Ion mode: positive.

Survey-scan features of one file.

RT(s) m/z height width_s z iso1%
818 101.012 1.1e1 6 - -
818 102.129 7.1e0 4 - -
818 399.313 7.1e0 4 - -
818 100.013 1.6e1 7 - -
819 140.994 4.3e1 14 - -
819 115.967 2.9e1 10 - -
819 112.521 2.7e1 3 - -
819 291.603 1.6e1 5 - -
819 509.282 1.1e1 3 - -
819 282.909 6.1e0 3 - -
819 541.184 5.0e1 7 - -
819 511.224 1.6e1 3 2 81
820 271.100 2.3e1 6 - -
820 643.100 9.1e0 6 - -
820 101.069 2.0e1 9 - -
820 182.187 7.7e0 6 - -
821 878.637 1.5e1 5 - -
821 138.978 1.1e1 4 - -
821 111.116 5.8e0 6 - -
821 473.314 5.1e0 4 - -
821 110.020 2.3e1 11 - -
821 154.964 1.2e1 5 - -
821 117.962 1.2e1 5 - -
821 128.955 9.3e0 3 - -
821 286.922 8.1e0 4 - -
821 702.516 8.1e0 3 - -
822 178.990 9.3e0 6 - -
822 167.981 9.1e0 2 - -
822 270.591 9.1e0 3 - -
823 284.917 1.3e1 4 - -
823 582.227 8.1e0 5 - -
824 241.886 2.1e1 7 - -
824 138.971 1.0e1 4 - -
825 835.607 9.6e0 5 - -
825 113.964 1.9e1 14 - -
826 140.997 3.8e1 12 - -
826 702.500 7.1e0 6 - -
826 182.188 6.1e0 2 - -
826 110.973 5.8e0 3 - -
827 115.968 3.1e1 6 - -
827 117.960 1.0e1 4 - -
828 186.976 3.2e1 4 - -
828 100.957 1.1e1 6 - -
828 145.958 1.9e1 5 - -
828 790.589 1.7e1 7 - -
828 140.957 9.6e0 4 - -
829 313.891 9.1e0 4 - -
829 114.015 8.9e0 6 - -
829 112.517 2.9e1 17 - -
829 447.235 1.2e1 3 - -
829 862.620 8.2e0 5 - -
830 243.885 5.6e1 34 - -
830 540.448 1.1e1 4 - -
830 156.992 1.5e1 5 - -
830 422.369 1.1e1 3 - -
830 101.010 1.1e1 16 - -
830 707.466 8.1e0 3 - -
831 101.507 1.7e1 6 - -
831 117.964 1.9e1 5 - -
832 473.347 1.1e1 4 - -
832 489.337 7.1e0 4 - -
832 927.245 6.1e0 4 - -
832 141.979 4.1e1 4 - -
832 417.234 1.5e1 5 - -
832 102.025 6.1e0 4 - -
833 746.550 1.2e1 5 - -
833 241.877 1.2e1 5 - -
833 182.188 9.1e0 5 - -
833 878.604 8.4e0 4 - -
833 224.988 6.1e0 5 - -
834 182.961 2.4e1 5 - -
834 145.954 2.2e1 5 - -
834 422.374 1.0e1 6 - -
834 445.310 5.1e0 6 - -
835 702.507 1.4e1 6 - -
835 112.967 9.1e0 4 - -
835 100.966 9.0e0 2 - -
835 140.994 3.4e1 5 - -
835 115.965 3.3e1 29 - -
836 142.994 2.1e1 5 - -
836 137.966 1.1e1 6 - -
836 114.022 7.1e0 5 - -
836 141.983 3.7e1 5 - -
836 145.959 2.6e1 5 - -
837 165.993 2.2e1 3 - -
837 110.016 1.7e1 12 - -
837 341.354 1.4e1 3 - -
837 291.886 8.1e0 5 - -
838 602.569 6.1e0 5 - -
839 100.012 2.3e1 15 - -
839 223.988 2.0e1 4 - -
839 158.971 1.7e1 5 - -
839 125.969 1.4e1 4 - -
839 128.953 8.5e0 5 - -
839 466.415 8.0e0 3 - -
839 102.128 9.1e0 6 - -
840 165.988 1.5e1 5 - -
840 570.453 1.4e1 3 - -
840 256.915 1.3e1 6 - -
840 112.090 5.6e0 3 - -
841 834.618 1.3e1 7 - -
841 101.965 7.7e0 8 - -
841 378.349 6.1e0 5 - -
841 142.994 2.1e1 5 - -
841 862.629 8.1e0 5 - -
841 571.464 8.1e0 7 - -
842 110.018 2.4e1 4 - -
842 241.886 2.1e1 8 - -
842 604.573 1.0e1 3 - -
843 141.986 4.0e1 3 - -
843 101.071 2.4e1 23 - -
843 117.961 1.5e1 16 - -
843 147.948 8.6e0 6 - -
843 509.411 7.1e0 2 - -
844 143.958 5.2e1 7 - -
844 182.191 1.1e1 4 - -
844 476.417 5.1e0 3 - -
844 284.907 2.0e1 5 - -
844 746.559 1.0e1 5 - -
844 482.396 6.1e0 7 - -
844 183.962 5.1e0 3 - -
845 452.393 1.1e1 7 - -
845 100.958 1.0e1 9 - -
845 146.986 8.1e0 4 - -
845 394.333 8.1e0 5 - -
846 141.980 4.8e1 5 - -
846 241.888 2.3e1 6 - -
846 263.237 3.5e1 4 - -
846 355.285 2.6e1 5 - -
846 566.544 8.6e0 4 - -
846 632.611 6.1e0 3 - -
847 658.507 1.2e1 5 - -
847 818.609 9.1e0 4 - -
847 102.090 7.8e0 7 - -
847 144.989 1.9e1 4 - -
847 113.964 1.3e1 4 - -
847 478.425 9.1e0 4 - -
847 377.320 6.1e0 4 - -
847 596.625 6.1e0 6 - -
847 264.235 6.1e0 3 - -
848 182.965 3.7e1 23 - -
848 115.961 2.7e1 6 - -
848 112.083 7.1e0 5 - -
848 141.987 3.3e1 5 - -
848 101.007 1.4e1 10 - -
848 608.588 9.1e0 5 - -
849 142.991 2.3e1 5 - -
849 746.550 1.9e1 8 - -
849 258.908 7.1e0 2 - -
849 632.607 7.1e0 9 - -
849 496.402 7.1e0 4 - -
850 182.187 1.1e1 7 - -
850 774.554 1.1e1 6 - -
850 160.975 6.1e0 5 - -
850 522.489 5.6e0 3 - -
850 110.018 2.1e1 7 - -
850 284.912 2.1e1 6 - -
850 280.246 1.8e1 4 - -
850 161.972 5.9e0 4 - -
851 575.403 5.1e0 4 - -
851 574.511 5.1e0 4 - -
851 536.540 6.1e0 7 - -
852 145.956 3.0e1 11 - -
852 313.902 1.4e1 2 - -
852 468.367 7.1e0 4 - -
852 818.581 6.1e0 3 - -
852 113.016 3.9e1 59 - -
852 340.358 9.1e0 4 - -
852 124.968 7.1e0 4 - -
852 130.969 6.1e0 5 - -
853 636.632 1.3e1 5 - -
853 566.556 9.5e0 7 - -
853 102.507 7.6e0 4 - -
853 112.518 3.7e1 25 - -
853 245.879 2.7e1 3 - -
853 602.561 6.4e0 7 - -
853 715.198 6.1e0 4 - -
854 137.970 8.1e0 4 - -
854 733.450 3.7e1 3 - -
855 497.306 3.4e1 3 - -
855 384.194 3.4e1 5 - -
855 619.439 8.1e0 4 - -
855 140.997 3.9e1 4 - -
856 466.425 1.7e1 4 - -
856 337.278 1.5e1 3 - -
856 286.911 1.2e1 3 - -
856 642.513 1.0e1 3 - -
856 100.955 9.1e0 6 - -
856 550.554 8.1e0 4 - -
857 746.570 1.4e1 3 - -
857 113.962 1.2e1 6 - -
857 604.563 1.0e1 3 - -
857 492.450 1.0e1 5 - -
857 101.963 9.1e0 4 - -
858 101.008 1.3e1 2 - -
858 834.626 5.6e0 6 - -
858 156.991 1.1e1 14 - -
859 141.000 4.4e1 7 - -
859 378.363 1.2e1 4 - -
859 596.622 6.1e0 4 - -
